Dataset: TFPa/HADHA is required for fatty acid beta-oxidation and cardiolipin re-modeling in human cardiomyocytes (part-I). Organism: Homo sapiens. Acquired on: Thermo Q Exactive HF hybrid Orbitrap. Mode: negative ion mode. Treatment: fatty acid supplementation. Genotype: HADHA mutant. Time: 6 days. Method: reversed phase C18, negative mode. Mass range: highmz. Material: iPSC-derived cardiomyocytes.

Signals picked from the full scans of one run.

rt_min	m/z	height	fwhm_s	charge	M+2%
11.99	1261.8927	2.4e4	9	-	-
11.99	1549.2348	1.8e4	3	-	-
12.00	1523.1972	2.0e4	6	-	-
12.01	1371.9476	1.9e4	16	-	-
12.03	1459.3037	1.7e4	2	1	-
12.04	1225.9182	7.8e4	11	-	-
12.04	1258.8918	3.3e4	9	1	-
12.04	1252.9047	2.9e4	13	-	-
12.04	1254.9026	2.4e4	14	1	-
12.05	1236.1061	7.5e4	2	1	43
12.05	1298.9942	3.4e4	2	1	36
12.05	1212.0635	2.7e4	2	1	67
12.05	1503.6301	1.8e4	14	-	-
12.05	1222.0897	2.7e4	2	1	47
12.06	1282.8774	4.0e4	15	-	-
12.06	1498.2203	2.7e4	2	1	62
12.06	1517.6463	2.3e4	12	-	-
12.06	1472.1990	2.1e4	2	1	55
12.06	1373.9503	1.9e4	13	-	-
12.09	1322.9712	1.8e4	6	-	-
12.09	1258.1286	4.9e4	2	1	68
12.11	1310.9478	1.9e4	2	-	-
12.11	1398.0318	1.8e4	9	-	-
12.11	1295.9547	1.3e5	16	-	-
12.11	1297.9518	3.8e4	12	-	-
12.11	1253.8993	3.3e4	14	-	-
12.11	1284.0801	2.5e4	8	-	-
12.11	1268.8967	2.0e4	5	-	-
12.12	1372.9468	2.1e4	16	-	-
12.12	1303.1565	1.9e4	2	-	-
12.13	1252.9670	2.0e4	3	-	-
12.13	1302.1533	1.9e4	2	-	-
12.13	1546.1970	1.8e4	2	-	-
12.13	1294.9516	1.3e5	16	-	-
12.13	1338.9971	9.9e4	14	-	-
12.13	1296.9556	8.8e4	15	-	-
12.13	1243.8683	5.1e4	8	-	-
12.13	1545.6776	4.8e4	8	-	-
12.13	1392.0835	3.7e4	14	-	-
12.13	1308.9002	2.8e4	12	1	-
12.13	1266.9242	2.7e4	8	-	-
12.13	1210.2450	2.4e4	5	-	-
12.13	1548.2168	2.1e4	5	-	-
12.13	1530.6579	2.0e4	9	1	-
12.13	1354.9923	2.0e4	4	-	-
12.13	1288.9087	2.0e4	10	1	-
12.13	1516.6433	1.9e4	14	-	-
12.13	1312.1007	1.7e4	10	-	-
12.14	1560.6959	3.4e4	8	-	-
12.14	1330.9368	2.1e4	8	-	-
12.14	1372.9726	1.7e4	7	-	-
12.15	1337.9982	1.5e5	14	-	-
12.15	1308.1532	7.1e4	2	1	12
12.15	1339.9985	4.9e4	14	-	-
12.15	1209.9091	4.1e4	7	-	-
12.15	1544.6742	3.7e4	10	-	-
12.15	1307.8994	3.0e4	14	-	-
12.15	1322.9709	2.5e4	14	-	-
12.15	1252.9791	2.3e4	3	-	-
12.16	1558.6895	4.6e4	8	-	-
12.16	1265.9196	2.6e4	6	-	-
12.16	1267.9248	2.3e4	7	-	-
12.16	1242.8715	4.5e4	8	-	-
12.16	1496.1423	2.1e4	13	1	-
12.16	1211.2494	1.9e4	4	-	-
12.16	1547.2100	1.9e4	1	-	-
12.17	1353.1280	1.7e4	6	-	-
12.18	1375.1472	4.8e4	6	-	-
12.18	1244.8689	3.7e4	8	-	-
12.18	1310.9331	3.1e4	8	-	-
12.18	1546.6809	3.0e4	8	-	-
12.18	1210.9196	2.7e4	8	-	-
12.18	1564.2036	2.4e4	21	-	-
12.18	1269.8916	2.4e4	7	1	41
12.18	1298.0964	2.3e4	6	-	-
12.18	1418.1493	2.2e4	15	-	-
12.18	1465.0473	2.0e4	10	-	-
12.18	1470.0771	2.0e4	12	-	-
12.18	1283.9107	6.3e4	11	-	-
12.18	1320.9735	4.0e4	14	-	-
12.18	1309.9653	3.1e4	8	-	-
12.18	1439.1242	2.1e4	11	-	-
12.18	1266.3052	1.7e4	3	-	-
12.19	1241.8686	4.4e4	8	-	-
12.19	1368.0680	3.9e4	12	1	-
12.19	1452.1454	3.4e4	10	1	76
12.19	1312.9375	2.4e4	10	1	-
12.19	1644.3594	2.3e4	20	1	-
12.19	1375.9758	2.1e4	2	1	-
12.19	1432.0999	1.4e5	19	1	-
12.19	1336.9996	1.3e5	15	-	-
12.19	1405.0790	1.0e5	14	-	-
12.19	1364.0737	1.0e5	14	-	-
12.19	1317.0139	8.6e4	13	-	-
12.19	1223.9452	7.4e4	4	-	-
12.19	1285.9155	6.9e4	11	-	-
12.19	1399.1694	5.6e4	20	-	-
12.19	1479.1291	5.5e4	14	1	-
12.19	1370.2096	4.7e4	1	1	-
12.19	1411.1114	4.1e4	14	-	-
